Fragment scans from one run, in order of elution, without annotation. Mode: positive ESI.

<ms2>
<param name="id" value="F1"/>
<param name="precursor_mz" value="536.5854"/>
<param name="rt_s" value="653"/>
<mass>64.8905 256.3178 284.3536 337.3444 441.3917 471.9143 489.9111 494.6925 519.5435 520.6978 534.4870 534.5412 534.6726 534.7060</mass>
<i>52.4 54.8 59.5 95.3 65.5 47.6 63.1 66.7 100.0 78.6 57.1 50.0 72.6 56.0</i>
</ms2>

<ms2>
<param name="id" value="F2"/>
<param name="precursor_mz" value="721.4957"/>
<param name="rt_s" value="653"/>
<mass>185.0457 257.2076 337.2769 441.2451 442.2478 467.2578 495.2867 521.3074 522.3168 523.3056 685.4364 719.4899 719.8239 721.4857</mass>
<i>2.1 4.9 2.8 13.5 3.4 4.1 2.1 6.9 1.8 1.7 5.0 3.6 2.0 100.0</i>
</ms2>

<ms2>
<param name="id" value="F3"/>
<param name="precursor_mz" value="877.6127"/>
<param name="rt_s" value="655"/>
<mass>259.0787 335.2596 402.8105 420.8880 487.5760 494.5713 497.2901 566.8288 587.3630 745.4824 746.5051 811.5570 873.1279 877.5998</mass>
<i>6.8 7.0 6.3 6.7 6.4 10.2 6.8 6.3 7.6 9.2 8.6 9.9 7.1 100.0</i>
</ms2>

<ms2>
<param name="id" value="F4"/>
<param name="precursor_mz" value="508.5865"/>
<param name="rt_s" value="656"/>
<mass>90.9116 232.0547 256.2700 256.2971 270.3152 284.3401 359.6549 394.8628 453.4872 486.2498 487.2683 496.9261 506.5642 508.5804</mass>
<i>3.3 3.2 4.2 6.4 3.3 3.5 6.8 3.2 3.4 3.4 3.3 3.5 5.6 100.0</i>
</ms2>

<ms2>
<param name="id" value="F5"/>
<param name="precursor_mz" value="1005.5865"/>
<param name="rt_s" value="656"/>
<mass>494.5673 495.5724 659.3657 681.3489 797.5170 798.5151 937.5853 938.5882 939.5939 940.5944 959.5665 1002.6102 1003.8111 1005.5759</mass>
<i>16.6 11.8 5.1 3.6 3.2 4.1 100.0 57.8 20.4 3.0 3.9 3.0 2.9 3.5</i>
</ms2>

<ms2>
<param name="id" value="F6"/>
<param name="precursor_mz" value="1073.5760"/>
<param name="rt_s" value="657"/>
<mass>239.2541 421.1306 520.3088 659.3470 797.5186 837.6124 937.5853 937.7002 938.5914 939.5908 940.5924 980.3155 1028.5546 1071.6857</mass>
<i>3.2 4.9 3.6 5.3 3.2 3.8 100.0 6.0 49.9 21.5 5.3 3.4 3.1 4.1</i>
</ms2>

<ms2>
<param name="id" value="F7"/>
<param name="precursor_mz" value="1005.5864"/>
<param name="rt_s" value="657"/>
<mass>494.5682 495.5691 496.5692 659.3613 797.5096 937.5869 937.7502 938.5893 939.5942 940.5945 959.5657 960.5842 1002.7532 1005.5763</mass>
<i>18.8 9.5 5.6 8.1 5.5 100.0 3.2 64.0 12.9 4.4 5.8 4.2 3.3 3.9</i>
</ms2>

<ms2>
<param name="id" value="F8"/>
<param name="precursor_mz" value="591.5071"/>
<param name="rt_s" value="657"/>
<mass>131.0874 173.8270 239.2415 261.2227 313.2726 314.2771 335.2588 336.2637 573.4862 574.4854 588.4815 589.3972 589.4342 589.5246</mass>
<i>11.8 9.1 7.9 23.3 100.0 12.6 68.8 20.9 56.5 13.0 11.8 11.8 11.8 9.4</i>
</ms2>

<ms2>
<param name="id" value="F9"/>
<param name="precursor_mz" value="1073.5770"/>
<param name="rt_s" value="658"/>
<mass>118.9783 226.9512 519.2921 659.3628 681.3419 797.5202 798.5261 937.5859 938.5879 939.5945 940.5930 1071.7565 1071.8441 1073.5657</mass>
<i>4.9 4.6 4.9 7.2 5.9 4.9 7.6 100.0 75.3 21.6 6.8 4.7 4.3 5.8</i>
</ms2>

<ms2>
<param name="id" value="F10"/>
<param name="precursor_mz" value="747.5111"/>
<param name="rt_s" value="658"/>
<mass>173.1167 201.1299 224.0916 495.5725 508.5847 588.4767 653.3320 709.3828 710.3866 711.3867 744.8241 745.4968 745.5554 745.6471</mass>
<i>10.4 11.1 10.6 22.1 12.6 10.8 11.5 100.0 26.0 25.1 10.6 32.8 15.7 12.3</i>
</ms2>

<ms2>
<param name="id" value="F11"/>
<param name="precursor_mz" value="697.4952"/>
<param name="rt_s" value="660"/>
<mass>173.1246 226.9575 273.7076 288.9280 362.9282 369.2357 430.9101 483.3052 498.8999 568.2974 693.4633 694.4628 695.4244 695.9283</mass>
<i>60.9 64.8 48.6 55.2 78.1 50.5 100.0 51.4 60.9 53.3 63.8 90.5 100.0 49.5</i>
</ms2>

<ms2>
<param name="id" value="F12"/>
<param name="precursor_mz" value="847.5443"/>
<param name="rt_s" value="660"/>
<mass>145.1081 306.9017 316.0920 460.7149 494.5665 543.2900 543.3376 545.3083 546.3120 588.4717 682.4149 814.5643 845.6126 845.6690</mass>
<i>39.6 33.8 33.1 33.8 38.3 55.2 35.1 100.0 55.8 40.3 34.4 48.7 87.0 42.2</i>
</ms2>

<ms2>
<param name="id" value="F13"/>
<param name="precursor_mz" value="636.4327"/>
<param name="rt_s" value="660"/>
<mass>158.9649 226.9548 254.1378 362.9291 363.9250 430.9134 498.9005 536.5654 559.9984 602.5580 633.4706 634.4232 634.4682 636.4277</mass>
<i>28.4 30.7 9.5 55.3 10.0 29.9 16.3 14.1 10.3 12.3 24.9 9.1 9.1 100.0</i>
</ms2>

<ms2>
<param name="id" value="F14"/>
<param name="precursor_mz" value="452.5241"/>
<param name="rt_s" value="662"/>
<mass>139.1025 158.9717 228.2390 246.9945 261.0293 315.0810 320.8701 372.1549 385.1762 418.4171 450.2514 450.3696 450.5060 452.5198</mass>
<i>9.2 7.8 8.8 8.6 8.8 7.8 7.8 8.2 13.8 10.5 9.2 8.8 9.0 100.0</i>
</ms2>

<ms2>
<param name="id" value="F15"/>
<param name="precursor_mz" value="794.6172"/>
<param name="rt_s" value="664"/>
<mass>227.0035 311.3232 335.3233 388.9362 495.3964 496.4023 497.4097 508.6545 519.4033 520.4117 533.4290 543.4072 749.7195 791.6937</mass>
<i>11.3 10.1 9.3 11.7 68.8 16.0 14.2 10.9 100.0 28.1 9.9 21.0 10.0 11.1</i>
</ms2>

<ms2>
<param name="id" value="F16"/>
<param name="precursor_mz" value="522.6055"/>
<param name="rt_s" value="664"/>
<mass>184.9663 252.9830 321.0110 457.0353 502.3820 520.7975</mass>
<i>60.5 46.1 36.4 26.8 26.0 100.0</i>
</ms2>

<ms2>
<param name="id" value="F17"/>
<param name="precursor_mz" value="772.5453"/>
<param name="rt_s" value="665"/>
<mass>227.0479 279.2989 285.3448 363.0833 431.0987 494.7726 496.7726 499.1101 567.1260 636.6846 708.7294 769.8461 770.8402 770.9081</mass>
<i>100.0 28.7 34.6 41.6 37.1 32.2 31.7 54.4 29.7 34.2 33.2 29.2 52.0 29.7</i>
</ms2>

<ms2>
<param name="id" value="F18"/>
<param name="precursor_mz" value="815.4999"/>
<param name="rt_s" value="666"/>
<mass>285.3575 469.4727 470.4759 519.5073 747.8115 748.8152 749.8194 750.8271 769.7981 770.8123 813.9314</mass>
<i>2.8 16.2 5.0 3.8 100.0 45.5 18.2 4.7 11.1 4.7 3.3</i>
</ms2>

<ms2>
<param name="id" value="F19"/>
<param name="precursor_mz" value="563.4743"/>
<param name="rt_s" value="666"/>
<mass>109.1490 110.1496 121.1518 133.1550 135.1758 278.3182 335.3983 336.4028 337.4100 363.0807 523.6069 545.6850 546.6859 561.6332</mass>
<i>17.2 9.1 15.9 9.0 9.6 8.9 100.0 39.1 8.7 12.3 9.3 34.2 18.4 13.5</i>
</ms2>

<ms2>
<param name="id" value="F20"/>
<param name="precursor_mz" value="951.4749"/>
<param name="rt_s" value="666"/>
<mass>227.0486 469.4669 470.4881 504.4577 509.4785 519.5150 650.9951 747.8112 748.8136 749.8104 750.8404 905.8304 906.8370 949.0305</mass>
<i>6.5 9.3 7.6 6.5 7.3 10.3 6.7 100.0 40.1 12.1 8.0 20.7 18.3 7.0</i>
</ms2>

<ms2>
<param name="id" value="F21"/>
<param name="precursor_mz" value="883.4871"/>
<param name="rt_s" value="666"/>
<mass>469.4682 470.4798 494.7700 519.5046 521.5182 649.1932 747.8101 747.9181 748.8164 749.8157 750.8095 752.5020 881.0474 881.9870</mass>
<i>9.1 3.4 3.6 6.5 2.9 2.8 100.0 3.4 53.7 14.5 4.4 3.7 3.6 3.3</i>
</ms2>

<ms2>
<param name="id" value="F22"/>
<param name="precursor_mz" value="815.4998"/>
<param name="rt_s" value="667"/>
<mass>285.3123 299.1299 469.3742 469.4236 470.3775 519.3987 520.4086 747.6559 748.0889 748.6577 749.6611 750.6589 769.6374 813.7704</mass>
<i>3.2 5.3 14.0 3.1 5.9 9.6 3.3 100.0 2.7 44.4 21.1 3.1 7.6 3.9</i>
</ms2>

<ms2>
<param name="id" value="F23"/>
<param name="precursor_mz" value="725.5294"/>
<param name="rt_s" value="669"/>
<mass>163.1510 261.2229 285.2425 286.2465 317.2382 335.2573 545.4620 546.4627 563.4686 564.4699 648.4946 707.5107 708.5181 722.4779</mass>
<i>10.5 11.7 100.0 17.4 7.6 25.2 16.1 6.8 30.1 13.2 7.7 12.9 20.0 8.7</i>
</ms2>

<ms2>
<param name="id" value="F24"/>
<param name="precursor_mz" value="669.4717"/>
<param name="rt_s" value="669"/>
<mass>196.0604 280.2713 312.3042 439.1367 518.2909 537.3806 548.5126 603.4282 661.5466 665.8988 666.7823 666.9977 667.4721 669.4678</mass>
<i>7.1 6.7 7.1 8.1 7.6 7.4 6.6 8.1 6.6 6.7 7.3 6.9 8.5 100.0</i>
</ms2>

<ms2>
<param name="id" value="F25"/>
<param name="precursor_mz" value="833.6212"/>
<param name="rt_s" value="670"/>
<mass>97.0847 267.1898 313.2878 345.2835 494.6718 524.6154 661.2593 747.6513 748.6487 763.6403 829.8134 830.8091 831.7628 831.8477</mass>
<i>43.5 42.6 44.3 42.6 48.4 49.2 42.6 100.0 45.1 54.1 55.7 67.2 51.7 43.5</i>
</ms2>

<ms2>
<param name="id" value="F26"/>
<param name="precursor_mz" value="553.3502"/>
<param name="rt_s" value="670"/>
<mass>227.1844 228.2896 238.2828 283.3463 385.2501 441.3103 497.3835 498.3851 499.3899 508.6563 509.6504 550.7436 551.5670 551.7483</mass>
<i>5.2 5.2 5.1 5.4 6.2 19.2 100.0 49.5 14.2 8.3 6.3 12.3 5.7 7.9</i>
</ms2>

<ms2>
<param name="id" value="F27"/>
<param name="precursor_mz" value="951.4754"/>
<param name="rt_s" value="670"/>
<mass>469.3827 509.3708 510.3864 522.7009 559.4020 747.6573 748.6618 749.6609 769.6404 770.6445 905.6526 906.6586 907.6577 949.7612</mass>
<i>6.0 11.8 7.3 7.7 6.2 100.0 57.0 16.3 9.4 7.3 16.0 6.8 7.3 5.9</i>
</ms2>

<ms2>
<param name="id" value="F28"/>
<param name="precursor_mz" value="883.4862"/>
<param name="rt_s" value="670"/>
<mass>469.3786 470.3763 519.4003 520.4005 747.6580 748.6616 749.6659 750.6708 768.9826 837.6426 879.7953 881.7483 881.7915 881.8815</mass>
<i>7.2 2.3 2.6 3.3 100.0 30.2 12.0 3.2 2.2 3.8 4.2 4.0 5.6 3.0</i>
</ms2>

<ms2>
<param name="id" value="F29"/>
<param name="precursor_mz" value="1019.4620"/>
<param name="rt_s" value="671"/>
<mass>469.3732 470.3763 494.6705 495.6738 509.3772 522.7028 747.6536 748.6574 749.6641 769.6378 838.6573 973.6531 974.6462 1016.9323</mass>
<i>14.3 7.8 40.3 13.7 11.5 8.0 100.0 42.3 14.6 20.0 14.3 16.7 13.3 8.3</i>
</ms2>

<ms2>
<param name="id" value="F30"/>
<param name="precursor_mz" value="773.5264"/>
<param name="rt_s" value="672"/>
<mass>227.0452 311.3841 335.3939 494.7739 495.4985 496.5008 497.5107 519.5063 520.5112 521.5219 770.8436 770.8945 771.8253 771.8627</mass>
<i>11.2 16.0 18.6 14.6 100.0 19.7 11.6 53.8 17.5 14.1 16.2 12.8 12.1 15.5</i>
</ms2>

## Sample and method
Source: Cyanobacteria
Instrument: maXis
Preparation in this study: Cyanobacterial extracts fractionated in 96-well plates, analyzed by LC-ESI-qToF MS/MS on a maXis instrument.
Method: LC-ESI-qToF MS/MS, maXis
Dataset: Cyanobacteria
